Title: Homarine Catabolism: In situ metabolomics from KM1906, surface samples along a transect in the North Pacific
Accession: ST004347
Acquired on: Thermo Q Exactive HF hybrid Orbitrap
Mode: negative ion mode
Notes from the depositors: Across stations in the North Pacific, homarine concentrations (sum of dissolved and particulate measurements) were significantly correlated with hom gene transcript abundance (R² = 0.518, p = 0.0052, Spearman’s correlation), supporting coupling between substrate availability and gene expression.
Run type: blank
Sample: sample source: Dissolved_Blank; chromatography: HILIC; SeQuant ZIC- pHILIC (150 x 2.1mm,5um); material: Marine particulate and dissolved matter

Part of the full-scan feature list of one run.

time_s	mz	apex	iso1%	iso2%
70	127.039	7.3e4	-	-
70	298.914	5.7e4	-	-
72	208.934	7.6e4	-	-
73	206.163	1.0e5	-	-
73	93.019	9.2e4	-	-
74	95.975	1.2e5	-	-
74	111.019	1.0e5	-	-
74	118.040	8.7e4	-	-
75	215.082	7.4e4	-	-
75	155.946	6.7e4	-	-
76	310.902	1.8e5	-	-
76	93.019	9.1e4	-	-
76	122.071	9.0e4	-	-
76	91.980	7.1e4	-	-
76	61.970	7.0e4	-	-
76	123.805	4.7e4	-	-
77	92.024	2.8e5	-	-
77	145.051	2.6e5	-	-
77	65.013	2.4e5	-	-
77	120.056	2.3e5	-	-
77	121.051	2.2e5	-	-
77	130.040	1.9e5	-	-
77	105.045	1.7e5	-	-
77	134.035	1.6e5	-	-
77	123.055	1.6e5	-	-
77	171.067	1.6e5	-	-
77	110.035	1.6e5	-	-
77	95.024	1.5e5	-	-
77	138.066	1.5e5	-	-
77	65.997	1.4e5	-	-
77	150.066	1.3e5	-	-
77	114.019	1.2e5	-	-
77	81.045	1.1e5	-	-
77	97.040	1.1e5	-	-
77	100.039	9.4e4	-	-
77	152.035	9.2e4	-	-
77	99.019	9.1e4	-	-
77	66.009	6.9e4	-	-
78	227.086	1.1e5	-	-
81	88.003	5.8e4	-	-
82	77.968	1.2e5	-	-
83	115.003	6.4e4	-	-
84	239.140	1.3e5	-	-
85	281.249	1.0e5	-	-
85	435.958	8.3e4	-	-
85	292.192	6.5e4	-	-
85	134.972	6.4e4	-	-
86	136.051	1.0e5	-	-
86	211.916	1.0e5	-	-
88	165.040	1.1e5	-	-
89	174.954	1.5e5	-	-
89	251.096	9.7e4	-	-
89	71.013	8.5e4	-	-
90	239.060	1.0e5	-	-
91	122.967	6.7e4	-	-
92	227.202	1.4e5	-	-
92	168.989	8.6e4	-	-
94	255.026	1.5e5	-	-
95	173.957	2.4e5	-	-
95	256.236	2.3e5	-	-
95	80.011	1.1e5	-	-
96	146.097	2.3e5	-	-
96	215.081	1.4e5	-	-
96	89.023	1.4e5	-	-
96	103.998	1.3e5	-	-
97	227.081	2.6e5	-	-
97	135.035	2.0e5	-	-
97	283.638	1.6e5	-	-
97	102.055	1.4e5	-	-
98	336.328	2.3e5	-	-
98	211.067	2.0e5	-	-
98	63.961	1.6e5	-	-
98	91.980	1.4e5	-	-
98	123.805	1.1e5	-	-
98	123.874	9.9e4	-	-
99	61.115	2.1e5	-	-
99	123.851	1.1e5	-	-
100	82.040	3.0e5	-	-
100	235.121	2.9e5	-	-
100	68.013	2.2e5	-	-
100	232.044	1.8e5	-	-
102	283.630	1.4e5	-	-
103	221.082	2.5e5	-	-
104	101.023	1.0e5	-	-
105	177.091	2.2e5	-	-
105	292.892	1.3e5	-	-
105	202.108	9.8e4	-	-
105	188.939	7.6e4	-	-
106	212.241	1.8e5	-	-
107	183.004	1.8e5	-	-
107	167.107	7.9e4	-	-
107	100.039	6.4e4	-	-
108	123.850	5.5e4	-	-
109	145.123	2.0e5	-	-
109	82.029	1.4e5	-	-
109	95.975	7.5e4	-	-
109	91.980	4.0e4	-	-
110	187.133	8.3e4	-	-
110	149.060	8.3e4	-	-
110	125.060	8.1e4	-	-
